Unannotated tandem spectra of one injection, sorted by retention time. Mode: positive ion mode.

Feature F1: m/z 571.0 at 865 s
- 87.1 <48>
- 89.1 <894>
- 90.2 <38>
- 109.2 <27>
- 123.2 <26>
- 130.2 <39>
- 133.2 <840>
- 134.2 <55>
- 146.8 <22>
- 146.9 <22>
- 146.9 <21>
- 173.5 <28>
- 177.3 <215>
- 183.4 <31>
- 221.4 <49>
- 283.5 <36>
- 327.5 <43>
- 371.6 <999>
- 372.6 <193>
- 554.0 <44>
- 571.0 <218>
- 571.2 <20>

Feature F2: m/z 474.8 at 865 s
- 81.2 <130>
- 95.2 <163>
- 107.2 <131>
- 121.2 <182>
- 135.3 <307>
- 149.3 <220>
- 153.3 <313>
- 167.3 <151>
- 189.3 <141>
- 203.3 <220>
- 217.4 <272>
- 231.4 <999>
- 245.4 <685>
- 259.4 <468>
- 273.5 <602>
- 287.5 <241>
- 365.7 <98>
- 375.7 <50>
- 393.7 <64>
- 397.7 <55>
- 407.8 <129>
- 439.8 <65>
- 443.8 <486>
- 444.8 <103>
- 457.8 <198>
- 458.8 <49>

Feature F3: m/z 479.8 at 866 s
- 89.1 <34>
- 96.8 <15>
- 109.2 <15>
- 114.0 <18>
- 121.7 <14>
- 133.2 <20>
- 146.9 <20>
- 147.1 <14>
- 173.5 <84>
- 202.9 <15>
- 204.6 <16>
- 235.4 <14>
- 239.4 <27>
- 256.3 <14>
- 262.7 <15>
- 271.8 <14>
- 273.5 <17>
- 333.7 <16>
- 449.2 <17>
- 479.8 <12>
- 479.8 <999>
- 479.8 <182>

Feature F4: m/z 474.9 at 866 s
- 69.1 <367>
- 81.2 <318>
- 95.2 <293>
- 121.2 <618>
- 135.3 <470>
- 139.2 <613>
- 153.3 <368>
- 189.3 <463>
- 191.4 <300>
- 203.3 <286>
- 217.4 <970>
- 231.4 <999>
- 245.4 <369>
- 259.4 <391>
- 273.5 <617>
- 287.5 <881>
- 365.7 <130>
- 375.7 <194>
- 393.7 <133>
- 397.7 <102>
- 407.8 <213>
- 443.8 <595>
- 444.8 <324>
- 457.8 <222>
- 458.8 <98>

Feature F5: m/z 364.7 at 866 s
- 62.7 <38>
- 64.8 <51>
- 73.1 <36>
- 82.9 <41>
- 89.1 <684>
- 90.7 <42>
- 97.6 <43>
- 116.7 <38>
- 130.2 <56>
- 133.2 <109>
- 151.2 <999>
- 152.3 <52>
- 173.5 <289>
- 178.3 <40>
- 184.9 <44>
- 188.3 <42>
- 197.8 <44>
- 210.4 <66>
- 215.9 <45>
- 224.8 <43>
- 347.6 <47>
- 347.7 <57>

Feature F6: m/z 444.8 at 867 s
- 69.1 <43>
- 71.2 <48>
- 90.1 <34>
- 95.2 <44>
- 109.2 <200>
- 123.2 <42>
- 146.8 <41>
- 146.8 <63>
- 146.9 <57>
- 160.5 <39>
- 173.5 <61>
- 173.5 <41>
- 175.7 <34>
- 185.6 <34>
- 199.3 <999>
- 200.3 <118>
- 213.4 <46>
- 223.4 <37>
- 225.1 <38>
- 255.5 <63>
- 406.7 <147>

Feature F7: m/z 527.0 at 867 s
- 87.1 <26>
- 89.1 <765>
- 90.2 <46>
- 130.2 <69>
- 133.2 <750>
- 134.2 <48>
- 173.5 <78>
- 177.3 <176>
- 195.3 <24>
- 239.4 <51>
- 283.5 <48>
- 327.5 <999>
- 328.5 <206>
- 509.9 <56>
- 510.9 <42>
- 527.0 <158>

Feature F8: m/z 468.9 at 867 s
- 71.2 <24>
- 85.2 <20>
- 89.1 <635>
- 109.2 <20>
- 130.2 <21>
- 133.2 <470>
- 134.2 <38>
- 173.5 <26>
- 173.5 <52>
- 177.3 <160>
- 195.3 <40>
- 239.4 <138>
- 283.5 <999>
- 284.5 <104>
- 343.5 <22>
- 427.6 <27>
- 451.8 <74>
- 452.8 <29>
- 468.9 <55>

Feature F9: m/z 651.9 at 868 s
- 82.8 <34>
- 83.3 <35>
- 94.5 <31>
- 111.6 <33>
- 112.0 <32>
- 116.2 <33>
- 124.9 <33>
- 129.6 <34>
- 148.1 <36>
- 173.5 <223>
- 207.0 <39>
- 219.6 <31>
- 239.2 <39>
- 309.6 <83>
- 323.6 <99>
- 334.1 <41>
- 441.0 <37>
- 491.7 <156>
- 492.7 <55>
- 505.8 <65>
- 549.8 <91>
- 564.8 <999>
- 565.8 <416>
- 577.8 <74>
- 591.8 <90>
- 619.9 <50>
- 651.9 <799>
- 652.1 <54>

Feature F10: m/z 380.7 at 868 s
- 65.4 <35>
- 89.1 <683>
- 90.2 <34>
- 107.2 <56>
- 115.2 <42>
- 133.2 <320>
- 142.4 <41>
- 147.3 <33>
- 151.2 <89>
- 153.8 <40>
- 173.5 <320>
- 173.5 <49>
- 177.3 <47>
- 194.6 <34>
- 195.3 <999>
- 196.3 <106>
- 291.2 <33>
- 296.9 <38>
- 363.7 <116>

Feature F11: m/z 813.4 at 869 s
- 88.8 <42>
- 100.8 <49>
- 118.7 <55>
- 139.6 <68>
- 144.1 <75>
- 147.0 <73>
- 173.5 <733>
- 173.5 <273>
- 174.7 <77>
- 191.6 <85>
- 192.5 <72>
- 270.7 <85>
- 303.9 <79>
- 313.6 <999>
- 314.6 <613>
- 315.6 <145>
- 350.2 <87>
- 399.3 <97>
- 405.8 <87>
- 409.0 <90>
- 440.4 <91>
- 468.7 <96>
- 552.1 <139>
- 553.1 <426>
- 580.7 <90>

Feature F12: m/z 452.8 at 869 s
- 89.1 <373>
- 130.2 <33>
- 133.2 <312>
- 151.2 <35>
- 163.3 <23>
- 173.5 <66>
- 177.3 <51>
- 195.3 <23>
- 239.4 <999>
- 240.4 <75>
- 435.8 <69>

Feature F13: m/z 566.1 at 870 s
- 173.5 <44>
- 173.5 <42>
- 281.6 <339>
- 282.6 <999>
- 283.6 <193>
- 299.6 <296>
- 300.6 <72>
- 309.6 <394>
- 310.6 <893>
- 311.6 <211>
- 327.6 <34>
- 327.7 <364>
- 328.7 <62>
- 548.1 <37>
- 565.9 <54>
- 566.0 <25>
- 566.1 <22>
- 566.1 <740>

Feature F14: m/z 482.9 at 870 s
- 89.1 <542>
- 90.2 <33>
- 130.2 <46>
- 133.2 <491>
- 173.5 <56>
- 177.3 <134>
- 195.3 <39>
- 239.4 <32>
- 283.5 <999>
- 284.5 <118>
- 465.8 <56>
- 482.9 <57>

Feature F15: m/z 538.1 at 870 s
- 281.6 <346>
- 282.6 <999>
- 283.6 <204>
- 299.6 <361>
- 300.6 <86>
- 538.1 <306>

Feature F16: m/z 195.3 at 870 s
- 68.3 <67>
- 73.9 <55>
- 78.4 <58>
- 79.6 <55>
- 82.8 <51>
- 89.1 <999>
- 128.5 <57>
- 130.2 <108>
- 133.2 <205>
- 136.2 <65>
- 154.3 <155>
- 162.2 <68>
- 169.2 <83>
- 173.5 <431>
- 195.3 <145>

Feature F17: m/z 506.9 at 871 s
- 83.2 <39>
- 89.1 <22>
- 109.2 <20>
- 127.2 <27>
- 173.5 <49>
- 173.5 <117>
- 183.3 <35>
- 185.3 <23>
- 189.3 <21>
- 201.3 <46>
- 215.3 <999>
- 216.3 <99>
- 289.5 <166>
- 290.5 <39>
- 291.5 <54>
- 369.7 <21>
- 489.9 <24>
- 506.9 <28>

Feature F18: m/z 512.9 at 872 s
- 87.1 <44>
- 89.1 <782>
- 90.2 <43>
- 95.2 <23>
- 101.2 <23>
- 130.2 <78>
- 133.2 <736>
- 134.2 <59>
- 165.1 <21>
- 173.5 <59>
- 173.5 <58>
- 177.3 <207>
- 221.4 <47>
- 239.4 <24>
- 283.5 <106>
- 327.5 <999>
- 328.5 <183>
- 495.9 <85>
- 496.9 <46>
- 498.9 <23>
- 512.9 <175>

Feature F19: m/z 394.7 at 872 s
- 71.2 <38>
- 89.1 <527>
- 90.2 <26>
- 107.2 <36>
- 133.2 <345>
- 146.8 <28>
- 151.2 <73>
- 173.5 <23>
- 177.3 <57>
- 195.3 <999>
- 196.3 <86>
- 377.7 <38>

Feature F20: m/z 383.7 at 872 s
- 76.5 <23>
- 89.1 <36>
- 95.2 <31>
- 95.5 <22>
- 99.2 <75>
- 100.2 <56>
- 109.2 <43>
- 112.1 <21>
- 117.2 <28>
- 117.2 <29>
- 135.6 <24>
- 164.9 <23>
- 173.5 <138>
- 185.2 <21>
- 215.3 <65>
- 250.0 <23>
- 301.2 <24>
- 321.6 <53>
- 324.6 <28>
- 338.7 <241>
- 343.5 <337>
- 367.6 <29>
- 372.7 <23>
- 383.7 <999>
- 383.7 <44>

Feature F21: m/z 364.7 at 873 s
- 71.2 <76>
- 84.6 <41>
- 85.5 <49>
- 89.1 <705>
- 89.7 <41>
- 100.7 <45>
- 107.2 <70>
- 108.5 <52>
- 126.2 <46>
- 129.0 <49>
- 133.2 <192>
- 151.2 <999>
- 170.4 <48>
- 173.5 <161>
- 195.9 <46>
- 197.4 <60>
- 324.2 <46>

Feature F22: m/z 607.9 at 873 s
- 81.4 <12>
- 87.1 <12>
- 88.2 <10>
- 92.6 <11>
- 96.5 <11>
- 105.1 <10>
- 107.9 <12>
- 122.1 <16>
- 131.6 <14>
- 153.6 <12>
- 173.5 <73>
- 176.2 <13>
- 197.9 <12>
- 371.5 <12>
- 387.0 <12>
- 460.7 <17>
- 461.7 <38>
- 525.5 <13>
- 547.8 <212>
- 548.8 <101>
- 607.8 <28>
- 607.9 <999>
- 608.0 <19>
- 608.0 <24>
- 608.1 <18>

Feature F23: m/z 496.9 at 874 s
- 71.2 <21>
- 89.1 <551>
- 130.2 <61>
- 133.2 <526>
- 134.2 <37>
- 173.5 <21>
- 173.5 <78>
- 177.3 <158>
- 195.3 <31>
- 197.4 <29>
- 239.4 <41>
- 283.5 <999>
- 284.5 <129>
- 479.9 <64>
- 480.9 <21>
- 496.9 <58>

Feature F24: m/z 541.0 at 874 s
- 87.1 <40>
- 89.1 <834>
- 95.2 <32>
- 130.2 <30>
- 133.2 <784>
- 134.2 <61>
- 146.8 <22>
- 166.9 <23>
- 173.5 <148>
- 177.3 <206>
- 195.3 <29>
- 197.4 <29>
- 221.4 <34>
- 230.9 <21>
- 234.2 <22>
- 239.4 <51>
- 256.8 <22>
- 283.5 <63>
- 327.5 <999>
- 327.5 <47>
- 328.5 <219>
- 492.1 <20>
- 523.9 <45>
- 524.9 <47>
- 541.0 <158>
- 541.1 <26>

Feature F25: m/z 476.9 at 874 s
- 71.2 <32>
- 86.0 <21>
- 95.2 <37>
- 141.2 <55>
- 163.3 <41>
- 173.5 <31>
- 181.3 <35>
- 185.3 <32>
- 259.4 <68>
- 271.5 <186>
- 285.5 <999>
- 286.5 <172>
- 315.5 <196>
- 316.5 <45>
- 341.6 <272>
- 342.6 <56>
- 371.6 <32>

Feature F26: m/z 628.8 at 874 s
- 91.1 <67>
- 114.2 <258>
- 167.2 <63>
- 190.3 <72>
- 223.3 <430>
- 224.3 <59>
- 225.3 <137>
- 226.3 <22>
- 264.4 <43>
- 266.3 <21>
- 269.2 <38>
- 285.3 <315>
- 286.3 <60>
- 297.4 <79>
- 299.4 <335>
- 300.4 <70>
- 303.3 <22>
- 308.3 <48>
- 322.4 <48>
- 326.4 <52>
- 355.4 <999>
- 356.4 <329>
- 359.4 <207>
- 360.4 <54>
- 371.5 <608>
- 372.5 <212>
- 373.5 <56>
- 374.5 <20>
- 382.4 <50>
- 429.5 <126>
- 430.5 <56>
- 445.6 <121>
- 446.6 <46>

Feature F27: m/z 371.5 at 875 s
- 62.6 <27>
- 71.2 <26>
- 72.9 <31>
- 73.1 <576>
- 80.3 <25>
- 81.2 <28>
- 90.0 <34>
- 91.1 <772>
- 93.1 <30>
- 114.2 <359>
- 149.2 <41>
- 173.5 <47>
- 173.5 <258>
- 267.3 <65>
- 269.2 <147>
- 281.3 <67>
- 285.3 <999>
- 286.3 <189>
- 294.4 <26>
- 299.4 <110>
- 303.3 <64>
- 355.4 <719>
- 356.4 <261>
- 356.8 <33>
- 371.6 <52>

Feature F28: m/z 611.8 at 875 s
- 91.1 <248>
- 114.2 <106>
- 136.8 <57>
- 139.3 <62>
- 146.8 <74>
- 146.9 <71>
- 146.9 <65>
- 146.9 <52>
- 149.2 <90>
- 149.4 <53>
- 167.2 <52>
- 173.5 <121>
- 211.1 <55>
- 223.3 <404>
- 225.3 <168>
- 228.9 <56>
- 251.7 <52>
- 281.3 <57>
- 282.6 <55>
- 283.6 <67>
- 285.3 <435>
- 286.3 <129>
- 310.6 <68>
- 330.7 <56>
- 355.4 <999>
- 356.4 <495>
- 357.4 <60>
- 359.4 <132>
- 371.5 <440>
- 372.5 <149>
- 373.4 <76>
- 375.7 <54>
- 401.3 <65>
- 445.6 <86>
- 567.1 <205>
- 612.0 <81>

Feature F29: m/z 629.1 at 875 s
- 89.1 <89>
- 91.1 <137>
- 114.2 <119>
- 133.2 <71>
- 149.2 <78>
- 167.2 <65>
- 173.5 <46>
- 173.5 <77>
- 223.3 <521>
- 224.3 <202>
- 225.3 <219>
- 226.3 <57>
- 227.2 <37>
- 264.4 <28>
- 269.2 <63>
- 270.2 <29>
- 281.3 <32>
- 285.3 <436>
- 286.3 <257>
- 297.4 <75>
- 298.4 <58>
- 299.4 <390>
- 300.4 <213>
- 341.4 <34>
- 355.4 <999>
- 356.4 <866>
- 359.4 <188>
- 360.4 <254>
- 371.5 <461>
- 372.5 <630>
- 382.4 <32>
- 415.7 <39>
- 429.5 <108>
- 430.5 <152>
- 445.6 <56>
- 446.6 <150>

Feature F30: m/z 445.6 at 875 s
- 67.2 <44>
- 69.9 <48>
- 73.1 <173>
- 79.2 <49>
- 91.1 <308>
- 95.2 <88>
- 113.2 <45>
- 114.2 <183>
- 146.8 <54>
- 146.9 <87>
- 149.2 <314>
- 157.2 <58>
- 167.2 <185>
- 173.5 <87>
- 219.2 <56>
- 220.4 <47>
- 221.8 <53>
- 225.3 <189>
- 261.3 <54>
- 325.3 <95>
- 341.4 <135>
- 343.3 <84>
- 345.1 <56>
- 359.4 <999>
- 360.4 <164>
- 371.5 <53>
- 382.4 <113>
- 387.7 <53>
- 429.5 <238>
- 430.5 <65>
- 445.6 <72>
- 445.8 <118>

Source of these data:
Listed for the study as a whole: Synechococcus, environmental samples
Acquired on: Orbitrap ID-X
Preparation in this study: Solid-phase extraction (PPL) of marine DOM and algal extracts; LC-MS/MS on Orbitrap ID-X, positive mode, data-dependent MS2.
Sample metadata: extract: PPL solid-phase extraction; method: Orbitrap ID-X, positive mode, MS2
Dataset: DOM Interlab-LCMS 2021 - lab13
Tags: DOM, Interlab study
MassIVE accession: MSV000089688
